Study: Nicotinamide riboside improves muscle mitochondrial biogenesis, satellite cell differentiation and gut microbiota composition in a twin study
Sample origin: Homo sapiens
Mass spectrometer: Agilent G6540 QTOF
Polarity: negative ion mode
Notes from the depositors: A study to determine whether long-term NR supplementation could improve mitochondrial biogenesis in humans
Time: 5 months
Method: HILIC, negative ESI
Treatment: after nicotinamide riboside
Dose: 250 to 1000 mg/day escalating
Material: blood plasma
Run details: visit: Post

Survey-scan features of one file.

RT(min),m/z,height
0.44,293.177,2.2e3
0.44,394.991,1.9e3
0.44,314.992,1.8e3
0.44,336.993,1.8e3
0.44,593.000,1.5e3
0.44,767.003,1.5e3
0.44,603.004,1.5e3
0.44,300.994,1.5e3
0.44,557.002,1.4e3
0.44,695.002,1.4e3
0.44,669.007,1.4e3
0.44,711.006,1.4e3
0.44,757.006,1.3e3
0.45,573.452,5.3e4
0.45,575.467,3.1e4
0.45,583.256,2.7e4
0.45,417.000,2.1e3
0.45,555.000,2.0e3
0.45,230.988,1.8e3
0.45,399.000,1.8e3
0.45,262.994,1.7e3
0.45,537.002,1.6e3
0.45,535.000,1.6e3
0.45,513.001,1.6e3
0.45,118.993,1.5e3
0.45,563.002,1.5e3
0.45,623.002,1.5e3
0.45,585.004,1.4e3
0.45,651.005,1.4e3
0.45,681.003,1.4e3
0.45,461.000,1.4e3
0.45,739.007,1.4e3
0.45,811.006,1.4e3
0.45,629.006,1.3e3
0.46,593.479,3.9e4
0.46,591.463,2.1e4
0.46,162.983,3.0e3
0.46,259.000,2.1e3
0.46,515.003,1.9e3
0.46,373.003,1.9e3
0.46,274.992,1.8e3
0.46,709.008,1.8e3
0.46,481.002,1.7e3
0.46,330.989,1.7e3
0.46,579.000,1.7e3
0.46,449.000,1.7e3
0.46,338.994,1.6e3
0.46,641.001,1.5e3
0.46,627.007,1.5e3
0.46,553.000,1.5e3
0.46,619.006,1.4e3
0.46,254.989,1.4e3
0.46,727.007,1.4e3
0.46,228.992,1.3e3
0.47,244.990,3.0e3
0.47,294.987,3.0e3
0.47,368.993,2.5e3
0.47,341.001,2.2e3
0.47,350.994,2.1e3
0.47,434.994,2.1e3
0.47,505.006,1.9e3
0.47,302.990,1.8e3
0.47,465.001,1.8e3
0.47,318.991,1.8e3
0.47,412.992,1.7e3
0.47,291.003,1.7e3
0.47,437.001,1.7e3
0.47,453.000,1.7e3
0.47,649.002,1.7e3
0.47,721.005,1.6e3
0.47,665.003,1.5e3
0.47,663.004,1.5e3
0.47,392.993,1.5e3
0.47,819.008,1.5e3
0.47,683.002,1.5e3
0.47,691.008,1.5e3
0.47,705.001,1.4e3
0.47,587.002,1.4e3
0.47,677.006,1.4e3
0.47,645.003,1.4e3
0.47,342.990,1.4e3
0.47,751.007,1.4e3
0.47,675.003,1.4e3
0.47,455.000,1.4e3
0.47,625.003,1.4e3
0.47,743.004,1.3e3
0.47,747.008,1.3e3
0.47,643.006,1.3e3
0.48,615.002,1.8e3
0.48,611.002,1.7e3
0.48,605.000,1.6e3
0.48,314.988,1.5e3
0.48,575.005,1.4e3
0.48,599.001,1.4e3
0.48,661.005,1.4e3
0.48,805.006,1.3e3
0.48,609.001,1.3e3
0.48,707.002,1.3e3
0.48,657.008,1.3e3
0.49,280.987,1.5e3
0.49,713.004,1.5e3
0.49,508.993,1.5e3
0.49,659.002,1.4e3
0.50,687.003,1.4e3
0.52,188.987,9.3e3
0.52,680.994,1.3e3
0.53,452.994,1.3e3
0.55,172.992,2.6e4
0.55,368.984,1.9e3
0.58,367.159,1.5e4
0.59,369.173,6.9e3
0.59,178.880,6.1e3
0.59,180.878,2.5e3
0.64,709.002,1.4e3
0.64,585.001,1.3e3
0.65,812.577,2.0e3
0.65,450.994,1.8e3
0.65,505.002,1.5e3
0.66,850.559,1.7e4
0.66,854.589,8.9e3
0.66,852.572,8.8e3
0.66,391.000,2.4e3
0.66,318.990,1.7e3
0.66,436.994,1.5e3
0.66,314.991,1.5e3
0.66,529.001,1.3e3
0.67,826.560,2.5e4
0.67,824.545,5.3e3
0.67,244.988,2.5e3
0.67,373.005,2.1e3
0.67,294.988,1.9e3
0.67,268.989,1.6e3
0.67,300.993,1.5e3
0.67,280.984,1.5e3
0.67,286.991,1.5e3
0.67,291.004,1.4e3
0.67,583.001,1.3e3
0.68,828.573,1.2e4
0.68,830.590,9.0e3
0.68,326.991,3.1e3
0.68,368.989,1.6e3
0.68,573.000,1.5e3
0.68,354.992,1.4e3
0.68,455.004,1.4e3
0.69,802.561,4.4e4
0.69,800.546,2.8e3
0.69,444.991,1.6e3
0.69,230.987,1.6e3
0.69,336.992,1.5e3
0.69,392.991,1.4e3
0.69,487.001,1.3e3
0.69,545.000,1.3e3
0.69,667.002,1.3e3
0.70,426.992,1.5e3
0.71,748.529,3.1e3
0.71,458.991,1.5e3
0.71,870.548,1.4e3
0.72,722.514,1.8e3
0.74,322.991,1.4e3
0.76,438.991,1.3e3
0.77,103.040,2.4e3
0.79,117.056,2.5e3
0.81,218.988,2.2e3
0.82,368.992,1.3e3
0.92,129.056,1.1e4
0.94,463.003,1.3e3
0.97,747.564,3.2e3
0.98,764.554,6.0e3
0.98,762.538,4.9e3
0.98,61.989,1.4e3
1.00,374.990,1.3e3
1.01,745.548,2.6e3
1.02,719.535,2.3e3
1.03,103.040,1.1e4
1.03,226.994,3.0e3
1.03,162.983,2.8e3
1.03,144.992,2.7e3
1.03,294.986,2.0e3
1.03,268.987,1.8e3
1.03,373.000,1.6e3
1.03,505.002,1.6e3
1.03,350.993,1.5e3
1.03,482.993,1.5e3
1.03,386.990,1.5e3
1.03,230.989,1.5e3
1.03,250.991,1.5e3
1.03,531.000,1.5e3
1.03,649.001,1.5e3
1.03,601.006,1.4e3
1.03,517.000,1.4e3
1.03,631.002,1.4e3
1.03,304.993,1.3e3
1.03,346.992,1.3e3
1.04,112.986,5.4e4
1.04,178.051,4.1e4
1.04,194.990,2.6e3
1.04,244.989,2.3e3
1.04,259.000,2.1e3
1.04,341.001,2.1e3
1.04,268.990,2.0e3
1.04,130.993,1.7e3
1.04,374.991,1.7e3
1.04,118.993,1.6e3
1.04,344.986,1.6e3
1.04,352.992,1.5e3
1.04,539.000,1.5e3
1.04,577.000,1.5e3
1.04,372.993,1.4e3
1.04,262.994,1.4e3
1.04,394.991,1.4e3
1.04,368.990,1.4e3
1.04,513.000,1.4e3
1.04,302.992,1.4e3
1.04,402.994,1.4e3
1.04,280.987,1.4e3
1.04,300.994,1.3e3
1.04,274.994,1.3e3
1.04,212.993,1.3e3
1.04,603.001,1.3e3
1.05,368.994,1.7e3
1.05,336.994,1.7e3
1.07,448.309,1.7e3
1.11,115.040,2.8e3
1.13,324.992,1.7e3
1.14,588.330,1.5e3
1.15,568.362,2.8e3
1.17,566.346,3.6e3
1.20,564.331,5.5e3
1.20,632.318,1.4e3
1.22,540.331,8.5e3
1.22,608.318,2.1e3
1.22,530.303,1.3e3
1.23,426.988,1.3e3
1.24,612.330,2.5e3
1.25,588.331,6.7e3
1.25,656.317,1.3e3
1.27,568.361,1.3e4
1.27,636.348,2.5e3
1.27,590.345,2.0e3
1.29,566.346,1.5e4
1.29,634.335,1.9e3
1.31,1085.676,1.8e3
1.31,473.003,1.3e3
1.32,632.319,1.9e3
1.32,408.994,1.6e3
1.33,564.331,2.2e4
1.33,1083.662,2.0e3
1.33,370.993,1.5e3
1.34,1059.664,3.3e3
1.35,540.331,3.5e4
1.36,1035.664,4.2e3
1.36,480.310,1.6e3
1.37,530.301,1.9e3
1.37,244.989,1.7e3
1.38,608.318,2.9e3
1.38,300.994,1.5e3
1.39,538.315,1.7e3
1.39,418.993,1.6e3
1.42,584.356,1.8e3
1.45,341.000,1.4e3
1.49,426.987,1.4e3
1.51,350.993,1.4e3
1.55,450.990,1.3e3
1.55,354.992,1.3e3
1.56,386.992,1.3e3
1.56,294.985,1.3e3
1.57,89.024,1.6e3
1.57,436.992,1.3e3
1.58,357.056,6.1e3
1.58,243.063,3.5e3
1.58,333.094,2.7e3
1.59,289.069,1.4e3
1.64,318.989,1.4e3
1.69,244.988,1.6e3
1.70,368.994,1.3e3
1.71,276.993,1.7e3
1.76,356.993,1.5e3
1.77,458.991,1.5e3
1.82,524.278,3.0e3
1.85,500.278,2.9e3
1.85,304.990,1.3e3
1.85,490.991,1.3e3
1.89,376.991,1.4e3
1.90,294.986,1.5e3
1.90,400.992,1.3e3
1.92,478.294,1.5e3
1.93,470.994,1.4e3
1.94,374.991,1.6e3
1.99,263.104,2.9e3
1.99,476.278,2.8e3
2.00,276.991,1.7e3
2.06,350.992,1.5e3
2.06,344.987,1.4e3
2.13,182.032,1.7e3
2.15,326.991,1.7e3
2.19,374.994,1.3e3
2.22,276.993,1.7e3
2.24,460.990,1.3e3
2.34,218.989,1.8e3
2.39,314.991,1.3e3
2.47,268.987,1.8e3
2.51,209.067,3.2e3
2.54,376.990,1.3e3
2.58,228.038,1.3e3
2.64,374.991,1.4e3
2.65,324.993,1.3e3
2.66,423.003,1.3e3
2.76,226.994,1.3e3
2.76,350.991,1.3e3
2.78,318.984,1.6e3
2.96,426.991,1.3e3
2.97,294.986,1.4e3
3.09,244.987,1.5e3
3.18,548.766,2.9e3
3.18,716.689,2.5e3
3.18,800.651,2.5e3
3.18,632.728,2.5e3
3.18,884.611,1.9e3
3.18,970.571,1.9e3
3.18,968.572,1.7e3
3.18,718.687,1.4e3
3.19,380.844,2.6e3
3.19,802.649,1.7e3
3.19,550.765,1.4e3
3.20,296.883,4.5e3
3.20,1052.534,1.4e3
3.21,464.805,2.2e3
3.21,1222.454,1.4e3
3.21,298.881,1.3e3
3.22,128.959,2.6e4
3.23,212.921,1.7e3
3.25,118.931,1.6e3
3.27,376.989,1.6e3
3.28,108.902,6.5e3
3.28,110.899,5.5e3
3.28,1004.078,1.7e3
3.28,332.696,1.6e3
3.28,1006.078,1.4e3
3.28,1002.083,1.3e3
3.36,955.973,1.8e3
3.37,302.993,1.4e3
3.38,258.765,1.5e3
3.38,332.699,1.4e3
3.39,94.925,2.7e3
3.39,92.928,2.6e3
3.39,276.992,1.3e3
3.40,314.990,1.6e3
3.40,396.993,1.4e3
3.42,134.866,1.7e3
3.43,294.985,1.4e3
3.43,354.988,1.4e3
3.45,132.868,1.4e3
3.46,300.993,1.3e3
3.53,368.991,1.3e3
3.54,386.991,1.6e3
3.54,350.992,1.5e3
3.57,605.000,1.4e3
3.59,276.993,1.8e3
3.59,318.986,1.3e3
3.61,386.994,1.6e3
3.72,326.991,1.7e3
3.72,458.992,1.5e3
3.73,243.062,2.3e3
3.77,264.993,1.7e3
3.77,374.991,1.5e3
3.81,318.986,1.4e3
3.82,486.993,1.3e3
3.87,218.989,1.3e3
3.91,408.993,1.3e3
3.92,244.987,1.9e3
3.93,376.990,1.4e3
3.96,294.985,1.6e3
3.98,967.005,1.4e3
4.09,324.993,1.3e3
4.14,244.988,1.8e3
4.18,966.001,4.1e3
4.19,376.991,1.4e3
4.21,268.986,1.4e3
4.22,488.994,1.4e3
4.23,344.985,1.5e3
4.24,350.993,1.4e3
4.26,230.987,1.4e3
4.34,264.992,1.3e3
4.39,458.992,1.4e3
4.45,244.987,2.3e3
4.46,128.035,2.9e3
4.47,144.992,1.3e3
4.49,194.989,2.1e3
4.51,264.993,1.3e3
4.53,386.993,1.4e3
4.54,162.983,1.8e3
4.54,344.986,1.4e3
4.58,588.898,5.2e3
4.60,248.961,1.2e4
4.60,384.936,7.5e3
4.61,112.986,4.9e4
4.61,452.923,6.2e3
4.62,316.948,9.4e3
4.62,180.973,6.8e3
4.65,520.910,4.9e3
